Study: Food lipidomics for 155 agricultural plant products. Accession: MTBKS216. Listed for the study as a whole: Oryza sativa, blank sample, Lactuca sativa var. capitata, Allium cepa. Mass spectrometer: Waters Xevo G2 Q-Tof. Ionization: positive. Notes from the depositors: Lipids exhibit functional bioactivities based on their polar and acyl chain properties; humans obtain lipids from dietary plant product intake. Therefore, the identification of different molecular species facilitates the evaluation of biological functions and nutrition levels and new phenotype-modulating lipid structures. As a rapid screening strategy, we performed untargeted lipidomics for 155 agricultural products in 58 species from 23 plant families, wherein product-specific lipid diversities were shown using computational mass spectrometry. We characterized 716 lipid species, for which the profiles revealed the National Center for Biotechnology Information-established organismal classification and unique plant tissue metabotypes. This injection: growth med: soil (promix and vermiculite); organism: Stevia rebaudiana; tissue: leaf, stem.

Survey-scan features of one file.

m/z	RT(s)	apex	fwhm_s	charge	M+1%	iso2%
688.504	485	8.5e2	2	-	-	-
1172.317	485	7.8e2	1	-	-	-
149.023	485	7.5e2	3	-	-	-
780.672	485	6.4e2	2	-	-	-
956.832	485	5.3e2	4	1	77	-
782.567	485	4.9e2	4	-	-	-
857.544	485	3.3e2	3	-	-	-
658.623	485	8.7e2	2	-	-	-
553.441	485	4.1e2	3	-	-	-
888.064	485	3.8e2	3	-	-	-
1464.990	485	3.3e2	1	-	-	-
963.814	485	3.3e2	4	-	-	-
714.510	486	1.6e3	4	-	-	-
538.437	486	8.0e2	2	-	-	-
128.108	486	3.3e2	4	-	-	-
754.742	486	6.7e2	3	-	-	-
716.518	486	5.5e2	6	-	-	-
169.133	486	5.4e2	8	-	-	-
873.556	486	4.1e2	5	-	-	-
1543.175	486	3.5e2	3	-	-	-
825.041	486	3.3e2	2	-	-	-
907.500	486	3.5e2	3	-	-	-
758.562	486	9.6e2	8	-	-	-
710.466	486	5.2e2	3	-	-	-
129.104	486	4.9e2	2	-	-	-
149.028	486	3.6e2	2	-	-	-
809.729	487	7.1e2	2	-	-	-
149.927	487	5.1e2	2	-	-	-
784.576	487	4.1e2	6	-	-	-
759.582	487	3.6e2	2	-	-	-
1131.322	487	1.5e3	2	-	-	-
688.485	487	9.5e2	6	1	36	-
872.629	487	7.3e2	3	-	-	-
691.505	487	6.7e2	6	-	-	-
167.036	487	3.9e2	10	-	-	-
757.547	487	3.7e2	2	-	-	-
673.483	487	3.6e2	5	-	-	-
125.109	487	3.5e2	7	-	-	-
714.503	487	1.6e3	12	-	-	-
923.747	487	5.6e2	2	-	-	-
937.803	487	5.6e2	2	-	-	-
872.732	487	4.9e2	1	-	-	-
821.724	487	4.8e2	2	-	-	-
925.777	487	4.6e2	3	-	-	-
897.781	487	1.1e3	2	-	-	-
782.557	487	5.3e2	2	1	68	-
713.482	487	4.3e2	2	-	-	-
718.525	487	4.2e2	3	-	-	-
808.727	488	1.2e3	3	-	-	-
884.787	488	1.1e3	2	-	-	-
766.624	488	7.9e2	4	-	-	-
895.557	488	7.6e2	2	-	-	-
1542.180	488	5.5e2	1	-	-	-
671.452	488	5.3e2	1	-	-	-
809.741	488	5.2e2	3	-	-	-
575.500	488	4.7e2	2	-	-	-
892.530	488	4.1e2	3	-	-	-
199.174	488	3.2e2	3	-	-	-
697.468	488	5.7e2	4	-	-	-
712.473	488	5.3e2	2	-	-	-
693.442	488	4.9e2	1	-	-	-
710.675	488	4.1e2	2	-	-	-
118.087	488	3.8e2	2	-	-	-
893.545	488	1.4e3	5	-	-	-
691.517	488	6.9e2	2	1	40	-
887.563	488	5.0e2	2	1	40	-
724.720	488	3.5e2	2	-	-	-
885.772	489	1.6e3	5	1	31	-
690.505	489	1.5e3	21	-	-	-
893.529	489	8.8e2	2	-	-	-
716.499	489	6.8e2	2	-	-	-
535.438	489	5.4e2	2	-	-	-
169.134	489	5.3e2	4	-	-	-
111.096	489	3.1e2	2	-	-	-
773.515	489	1.5e3	2	-	-	-
771.520	489	1.4e3	5	-	-	-
190.957	489	7.7e2	13	-	-	-
149.024	489	7.1e2	32	-	-	-
688.474	489	7.0e2	2	-	-	-
188.952	489	5.1e2	2	-	-	-
780.540	489	4.3e2	3	1	37	-
970.855	489	3.7e2	2	1	89	-
750.906	489	3.6e2	4	-	-	-
1541.147	489	3.1e2	3	-	-	-
871.582	489	1.1e3	2	-	-	-
890.535	489	1.0e3	4	2	100	-
170.124	489	6.9e2	5	-	-	-
759.566	489	4.2e2	5	-	-	-
1036.877	489	3.8e2	2	-	-	-
207.159	489	3.8e2	6	-	-	-
795.706	489	3.7e2	3	-	-	-
708.666	489	1.1e3	6	1	56	-
665.619	489	6.4e2	4	-	-	-
111.092	489	3.6e2	11	-	-	-
391.283	490	1.5e3	13	-	-	-
1022.883	490	7.2e2	4	1	54	-
890.042	490	1.3e3	6	2	94	-
697.480	490	5.7e2	3	-	-	-
177.166	490	4.9e2	5	-	-	-
782.575	490	4.1e2	6	-	-	-
889.780	490	4.0e2	4	-	-	-
888.797	491	1.2e3	6	-	-	-
893.034	491	8.7e2	5	1	39	-
170.129	491	8.5e2	5	-	-	-
894.544	491	7.2e2	5	-	-	-
188.958	491	7.1e2	6	-	-	-
889.536	492	1.1e3	4	-	-	-
392.287	492	4.4e2	5	-	-	-
917.789	492	3.5e2	4	-	-	-
961.814	492	3.4e2	8	-	-	-
887.775	492	8.7e2	5	-	-	-
891.529	492	6.8e2	3	-	-	-
959.838	492	4.0e2	10	-	-	-
879.755	492	3.8e2	5	-	-	-
896.701	492	3.7e2	5	-	-	-
902.783	492	3.1e2	4	-	-	-
886.786	493	1.1e3	7	-	-	-
1002.869	493	8.2e2	9	-	-	-
960.827	493	5.8e2	5	-	-	-
1003.887	493	4.8e2	7	1	57	-
1542.207	493	4.6e2	6	-	-	-
1541.178	493	4.0e2	6	-	-	-
279.158	493	3.7e2	6	-	-	-
887.787	494	1.4e3	6	-	-	-
893.700	494	1.4e3	6	1	22	17
943.816	494	1.3e3	4	-	-	-
928.802	494	8.3e2	6	-	-	-
946.812	494	6.9e2	4	-	-	-
990.867	494	6.7e2	4	-	-	-
873.550	494	6.5e2	4	-	-	-
958.819	494	5.1e2	5	-	-	-
956.819	494	4.4e2	5	1	56	-
691.495	494	1.0e3	4	-	-	-
688.486	494	8.9e2	7	-	-	-
716.517	494	6.1e2	11	-	-	-
834.748	494	6.0e2	8	-	-	-
1028.878	496	3.2e2	6	-	-	-
904.745	497	8.5e2	7	1	15	-
902.817	497	6.3e2	5	-	-	-
958.832	497	4.7e2	3	-	-	-
673.480	497	3.9e2	5	-	-	-
1014.888	497	3.8e2	5	-	-	-
746.684	497	3.6e2	5	-	-	-
718.537	497	3.5e2	6	-	-	-
535.440	497	3.3e2	6	-	-	-
713.491	498	5.2e2	9	-	-	-
919.722	498	3.8e2	6	-	-	-
926.819	498	1.1e3	5	1	49	-
968.826	498	8.0e2	6	1	57	-
912.799	498	4.9e2	7	-	-	-
992.837	499	1.5e3	5	-	-	-
535.429	499	9.4e2	7	-	-	-
903.755	499	9.2e2	6	-	-	-
860.769	499	8.4e2	9	-	-	-
691.508	499	6.2e2	6	-	-	-
797.749	499	4.9e2	4	-	-	-
756.558	499	4.8e2	3	-	-	-
575.516	499	4.0e2	9	-	-	-
861.785	499	3.5e2	6	-	-	-
954.808	499	3.5e2	6	-	-	-
940.808	500	1.8e3	5	-	-	-
537.437	500	1.6e3	17	-	-	-
712.481	500	9.1e2	6	-	-	-
796.732	500	9.0e2	8	-	-	-
834.734	500	6.3e2	5	-	-	-
970.837	500	5.3e2	6	-	-	-
1327.006	500	4.4e2	4	-	-	-
697.492	500	3.9e2	8	-	-	-
147.920	500	3.8e2	5	-	-	-
936.784	500	3.2e2	4	-	-	-
537.443	500	1.8e3	5	-	-	-
1308.967	500	5.9e2	3	1	49	-
715.516	500	5.4e2	2	-	-	-
149.930	500	5.1e2	7	-	-	-
758.576	500	5.0e2	11	-	-	-
1015.860	500	4.1e2	6	-	-	-
822.740	501	6.0e2	5	-	-	-
688.499	501	5.2e2	4	-	-	-
391.287	501	1.0e3	5	-	-	-
695.461	501	5.6e2	4	-	-	-
926.832	502	7.5e2	3	-	-	-
971.847	502	4.4e2	8	-	-	-
894.532	502	3.6e2	4	-	-	-
715.501	503	5.4e2	2	-	-	-
129.101	503	4.2e2	3	-	-	-
712.494	503	1.3e3	6	-	-	-
939.823	503	1.1e3	3	-	-	-
167.030	503	5.9e2	3	-	-	-
716.527	503	4.7e2	3	-	-	-
719.457	503	4.6e2	4	-	-	-
410.374	503	4.0e2	3	-	-	-
139.121	503	3.7e2	9	-	-	-
538.434	503	3.4e2	6	-	-	-
711.482	503	3.1e2	7	-	-	-
926.773	503	7.1e2	4	-	-	-
760.579	503	4.6e2	6	-	-	-
965.826	503	4.0e2	2	-	-	-
149.930	503	8.3e2	10	-	-	-
928.828	503	4.7e2	1	-	-	-
1034.884	503	3.9e2	2	-	-	-
864.795	503	3.8e2	2	-	-	-
784.567	503	3.2e2	3	-	-	-
895.568	504	6.6e2	2	-	-	-
889.550	504	4.7e2	7	1	87	-
410.396	504	4.4e2	3	-	-	-
893.538	504	6.5e2	17	-	-	-
1086.762	504	4.1e2	3	-	-	-
973.869	504	3.8e2	2	-	-	-
673.490	504	3.2e2	3	-	-	-
749.618	504	8.5e2	6	1	61	-
691.513	504	7.0e2	3	1	47	-
976.818	504	5.8e2	3	-	-	-
693.449	504	3.6e2	2	-	-	-
147.929	505	8.5e2	13	-	-	-
688.489	505	6.6e2	8	-	-	-
758.541	505	4.3e2	3	-	-	-
1065.918	505	3.8e2	3	-	-	-
1244.373	505	1.5e3	2	-	-	-
188.958	505	9.1e2	3	-	-	-
849.784	505	6.1e2	1	-	-	-
782.578	505	4.8e2	3	-	-	-
1243.414	505	3.5e2	2	-	-	-
695.456	505	3.4e2	2	-	-	-
1208.348	505	8.5e2	3	-	-	-
749.633	505	6.8e2	5	-	-	-
712.516	505	6.7e2	3	-	-	-
973.849	505	4.6e2	3	-	-	-
890.070	505	3.2e2	2	-	-	-
924.811	505	1.7e3	2	-	-	-
170.127	505	8.1e2	30	-	-	-
1037.897	505	4.9e2	3	-	-	-
766.653	505	4.0e2	3	-	-	-
872.578	506	1.5e3	24	-	-	-
823.750	506	1.0e3	6	-	-	-
1246.401	506	7.1e2	3	-	-	-
890.038	506	4.6e2	3	-	-	-
689.610	506	3.3e2	1	-	-	-
717.454	506	3.2e2	1	-	-	-
886.786	506	1.6e3	5	1	57	-
811.752	506	5.4e2	3	-	-	-
974.870	506	4.8e2	1	-	-	-
756.571	506	4.6e2	2	-	-	-
695.477	506	4.0e2	4	-	-	-
691.486	506	3.3e2	1	-	-	-
924.793	506	8.5e2	2	-	-	-
712.500	506	8.5e2	2	-	-	-
965.802	506	4.3e2	2	-	-	-
673.476	506	4.2e2	2	-	-	-
183.149	506	3.1e2	5	-	-	-
1243.355	506	1.0e3	4	-	-	-
894.546	506	4.4e2	8	-	-	-
713.484	506	3.8e2	3	-	-	-
1083.743	506	3.7e2	4	-	-	-
977.838	506	3.5e2	3	-	-	-
1246.376	507	9.9e2	2	-	-	-
149.021	507	8.3e2	5	-	-	-
973.866	507	6.6e2	3	-	-	-
696.455	507	4.9e2	2	-	-	-
207.158	507	3.9e2	3	-	-	-
750.640	507	3.7e2	2	-	-	-
1037.911	507	3.7e2	3	-	-	-
391.282	507	1.3e3	19	-	-	-
893.557	507	7.7e2	6	-	-	-
167.036	507	6.2e2	2	-	-	-
719.454	507	3.4e2	2	-	-	-
1244.364	507	8.8e2	1	-	-	-
712.478	507	8.4e2	3	-	-	-
978.869	507	3.8e2	3	-	-	-
688.610	507	3.4e2	3	-	-	-
996.857	507	4.7e2	2	-	-	-
710.464	507	3.8e2	3	-	-	-
873.652	507	3.1e2	4	-	-	-
810.750	508	6.7e2	8	-	-	-
713.494	509	4.8e2	5	-	-	-
851.763	509	4.2e2	2	-	-	-
869.697	509	3.9e2	3	-	-	-
688.499	509	3.9e2	5	-	-	-
893.490	509	3.4e2	6	-	-	-
889.798	510	1.8e3	6	-	-	-
853.733	510	1.0e3	3	1	43	-
111.090	510	3.4e2	10	-	-	-
851.788	511	9.7e2	5	1	30	-
169.127	511	5.6e2	7	-	-	-
925.831	511	5.6e2	3	-	-	-
691.498	511	5.3e2	4	-	-	-
919.836	511	3.8e2	5	-	-	-
917.827	511	1.1e3	2	-	-	-
575.498	511	6.8e2	9	1	30	-
758.572	511	6.0e2	6	-	-	-
991.860	511	4.3e2	4	-	-	-
965.861	511	3.6e2	7	-	-	-
879.754	512	1.5e3	3	1	42	-
917.857	512	9.5e2	6	-	-	-
715.511	512	6.2e2	16	-	-	-
716.518	512	5.8e2	10	-	-	-
895.722	512	5.3e2	4	-	-	-
746.670	512	4.1e2	11	-	-	-
930.809	512	4.0e2	5	-	-	-
924.780	513	9.6e2	5	-	-	-
888.816	513	5.1e2	6	-	-	-
784.554	513	4.3e2	4	-	-	-
990.875	513	8.8e2	5	-	-	-
944.837	513	7.5e2	6	-	-	-
836.800	513	5.0e2	4	-	-	-
1006.870	513	4.1e2	4	-	-	-
925.802	513	3.8e2	5	-	-	-
871.571	514	1.3e3	6	-	-	-
537.450	514	9.6e2	4	-	-	-
917.809	514	7.9e2	4	-	-	-
687.651	514	7.8e2	5	-	-	-
746.685	514	5.0e2	8	-	-	-
171.149	514	4.4e2	3	-	-	-
1004.905	514	4.2e2	7	1	81	-
697.456	514	3.7e2	3	-	-	-
784.567	514	3.5e2	7	-	-	-
895.550	514	3.2e2	9	-	-	-
872.595	514	9.6e2	4	-	-	-
893.560	514	5.1e2	3	-	-	-
945.804	514	4.4e2	6	-	-	-
793.529	514	3.5e2	7	-	-	-
689.500	514	3.5e2	7	-	-	-
690.507	515	1.6e3	10	-	-	-
834.714	515	1.3e3	6	1	68	-
756.556	515	4.3e2	10	-	-	-
727.683	516	6.1e2	4	-	-	-
169.133	516	6.0e2	4	-	-	-
118.083	516	4.1e2	6	-	-	-
674.586	516	3.6e2	3	-	-	-
994.865	517	1.6e3	6	1	67	24
686.643	517	7.9e2	4	-	-	-
943.863	517	5.2e2	4	-	-	-
782.562	517	3.7e2	4	-	-	-
786.591	517	3.4e2	8	-	-	-
835.694	517	3.2e2	4	-	-	-
710.685	517	9.4e2	6	-	-	-
836.774	517	6.2e2	8	-	-	-
1016.891	517	5.6e2	4	-	-	-
1036.884	517	4.0e2	3	-	-	-
392.288	517	3.6e2	12	-	-	-
673.593	518	6.0e2	5	-	-	-
688.490	518	5.2e2	7	-	-	-
942.841	518	1.7e3	9	1	31	-
758.569	518	6.8e2	6	-	-	-
905.758	518	6.6e2	8	1	45	-
697.482	518	3.8e2	4	-	-	-
921.750	518	3.4e2	3	-	-	-
889.793	518	3.3e2	4	-	-	-
710.653	519	4.3e2	4	-	-	-
711.678	519	4.2e2	4	-	-	-
734.668	519	4.0e2	4	-	-	-
111.089	519	3.8e2	4	-	-	-
576.510	519	3.6e2	3	-	-	-
477.426	519	3.5e2	2	-	-	-
207.156	519	4.1e2	4	-	-	-
188.950	520	5.8e2	2	-	-	-
241.195	520	4.1e2	4	-	-	-
190.956	520	6.6e2	9	-	-	-
535.431	520	4.8e2	4	-	-	-
125.107	520	3.5e2	2	-	-	-
712.498	521	1.0e3	12	-	-	-
688.481	521	8.9e2	2	-	-	-
928.834	521	7.2e2	3	-	-	-
708.672	521	6.2e2	3	-	-	-
716.522	521	5.2e2	6	-	-	-
695.456	521	5.1e2	7	-	-	-
824.773	521	4.7e2	4	-	-	-
747.675	521	6.0e2	2	-	-	-
732.658	521	5.0e2	3	-	-	-
169.136	521	4.0e2	7	-	-	-
733.647	521	3.7e2	3	-	-	-
746.650	521	3.2e2	3	-	-	-
941.822	522	1.1e3	2	-	-	-
760.581	522	4.0e2	1	-	-	-
575.509	522	3.5e2	5	-	-	-
395.362	522	1.2e3	2	-	-	-
863.788	522	4.9e2	5	-	-	-
183.146	522	4.4e2	4	-	-	-
575.492	522	4.1e2	4	-	-	-
697.493	522	5.5e2	3	-	-	-
1020.867	522	8.4e2	1	-	-	-
129.102	522	3.5e2	5	-	-	-
537.440	523	9.5e2	4	-	-	-
688.492	523	8.7e2	3	-	-	-
169.131	523	8.4e2	4	-	-	-
671.471	523	4.4e2	3	-	-	-
747.695	523	3.9e2	2	-	-	-
927.831	523	1.4e3	3	-	-	-
875.800	523	4.6e2	2	-	-	-
825.772	523	4.0e2	3	-	-	-
125.106	523	3.8e2	3	-	-	-
207.159	523	3.2e2	4	-	-	-
716.518	523	6.9e2	5	-	-	-
795.496	523	4.1e2	2	-	-	-
872.634	523	4.1e2	3	-	-	-
747.658	523	3.6e2	2	-	-	-
712.491	524	1.2e3	2	-	-	-
717.524	524	5.8e2	2	-	-	-
888.794	524	5.0e2	1	-	-	-
873.576	524	3.2e2	4	-	-	-
1021.885	524	1.3e3	3	1	37	-
